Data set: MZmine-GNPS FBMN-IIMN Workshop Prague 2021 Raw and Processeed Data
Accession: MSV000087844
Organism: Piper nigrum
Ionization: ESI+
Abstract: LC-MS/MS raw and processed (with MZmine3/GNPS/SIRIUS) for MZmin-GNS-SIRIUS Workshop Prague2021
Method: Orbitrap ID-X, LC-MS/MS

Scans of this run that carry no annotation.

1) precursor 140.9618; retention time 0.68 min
55.945/442,57.935/35,58.932/34,58.998/283,71.940/263
77.008/167,82.013/440,100.024/1000,112.966/47,116.972/40
117.945/79,118.035/252

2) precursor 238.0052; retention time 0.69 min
134.998/277,135.044/465,135.999/268,144.983/417,145.984/307
158.999/185,162.994/736,163.994/688,173.979/645,176.954/189
177.009/477,186.938/287,189.010/512,190.989/233,191.990/1000
204.948/170,205.005/285,233.000/309

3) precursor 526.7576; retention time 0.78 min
203.052/52,347.095/106,365.051/32,365.105/1000

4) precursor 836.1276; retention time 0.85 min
173.961/34,211.917/123,215.972/76,227.971/33,229.927/56
233.982/123,257.981/36,275.993/1000,294.003/185,295.937/31
306.004/112,324.011/31

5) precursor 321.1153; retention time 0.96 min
84.044/41,91.054/41,103.054/67,131.049/432,135.044/367
143.049/44,149.060/1000,161.060/898,173.060/254,185.060/51
210.972/32,233.097/100,263.106/40,291.103/33,321.116/78

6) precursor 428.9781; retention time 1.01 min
116.966/264,156.997/772,182.977/899,183.014/92,197.029/214
204.997/127,207.013/191,210.972/114,223.008/1000,225.024/288
232.992/113,241.019/119,248.987/332,251.003/220,266.998/184
276.982/170,294.993/89,320.972/143

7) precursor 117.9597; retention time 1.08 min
58.065/1000,59.073/674,59.930/34,76.933/75,94.943/39

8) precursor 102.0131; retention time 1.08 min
56.965/1000,60.957/39,78.997/50,79.017/33,97.007/33

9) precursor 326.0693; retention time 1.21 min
177.078/119,178.087/43,190.032/770,192.066/36,197.037/76
205.049/35,208.043/1000,210.058/111,326.072/32

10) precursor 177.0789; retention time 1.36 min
55.934/1000,56.965/38,71.929/56,72.937/247,73.945/34
89.038/136,89.939/43,90.947/200,96.961/94,107.950/83
114.971/59,116.966/33,117.033/75,128.950/142,130.982/38
135.945/63

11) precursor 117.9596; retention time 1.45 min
58.065/1000,59.073/682,59.930/44,76.933/93,94.943/44

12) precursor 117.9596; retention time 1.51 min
58.065/1000,59.073/653,59.930/39,76.933/95,94.944/48
